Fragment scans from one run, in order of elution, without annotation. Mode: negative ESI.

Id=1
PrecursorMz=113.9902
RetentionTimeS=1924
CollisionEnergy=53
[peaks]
50.1685,27
68.9958,100
69.9994,83

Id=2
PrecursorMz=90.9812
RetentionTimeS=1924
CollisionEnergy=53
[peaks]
64.7338,71
86.7393,100

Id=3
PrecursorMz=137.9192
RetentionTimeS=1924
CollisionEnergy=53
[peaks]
60.0089,19
61.9884,100
91.9892,17
124.8945,17

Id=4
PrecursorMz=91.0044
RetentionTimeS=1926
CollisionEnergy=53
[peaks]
57.9426,86
58.2634,85
61.5865,100

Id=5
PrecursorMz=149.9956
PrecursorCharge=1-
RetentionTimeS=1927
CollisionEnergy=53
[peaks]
91.9897,24
94.8967,15
106.0061,47
149.9955,100

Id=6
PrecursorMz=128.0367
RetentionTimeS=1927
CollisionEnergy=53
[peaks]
91.9911,14
113.0022,15
119.0577,13
128.0368,100

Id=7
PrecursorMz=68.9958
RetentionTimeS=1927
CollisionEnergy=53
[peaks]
52.3346,90
59.5188,87
60.3778,100

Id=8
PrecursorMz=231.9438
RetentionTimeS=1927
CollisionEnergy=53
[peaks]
61.9883,100
91.9924,8
99.9270,11
106.8942,6

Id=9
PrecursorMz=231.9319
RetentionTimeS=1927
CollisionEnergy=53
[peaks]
52.9854,4
61.9883,100
91.9911,10
99.9273,8
100.9347,4
162.9405,4

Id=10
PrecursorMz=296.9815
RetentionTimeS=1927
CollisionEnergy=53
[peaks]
58.0448,12
68.9959,100
90.0938,14
91.9890,22
91.9937,30
119.0519,28
130.8921,19
183.0127,37
243.2180,16
257.9678,16

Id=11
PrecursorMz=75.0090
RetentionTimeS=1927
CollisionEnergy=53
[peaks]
54.7118,24
62.4928,24
71.6429,27
75.0091,100

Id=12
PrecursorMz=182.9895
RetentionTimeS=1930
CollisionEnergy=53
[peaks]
68.9959,100
112.9872,28

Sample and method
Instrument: Thermo Q Exactive Orbitrap
Preparation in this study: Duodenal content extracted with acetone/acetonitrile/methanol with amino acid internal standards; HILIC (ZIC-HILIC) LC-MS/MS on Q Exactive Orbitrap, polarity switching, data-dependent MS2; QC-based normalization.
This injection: run type: pooled QC; material: Duodenum; sample source: Quality Control; treatment group: Quality Control; chromatography: HILIC; Merck SeQuant ZIC-HILIC (150 x 2.1 mm, 5 µm)
Dataset: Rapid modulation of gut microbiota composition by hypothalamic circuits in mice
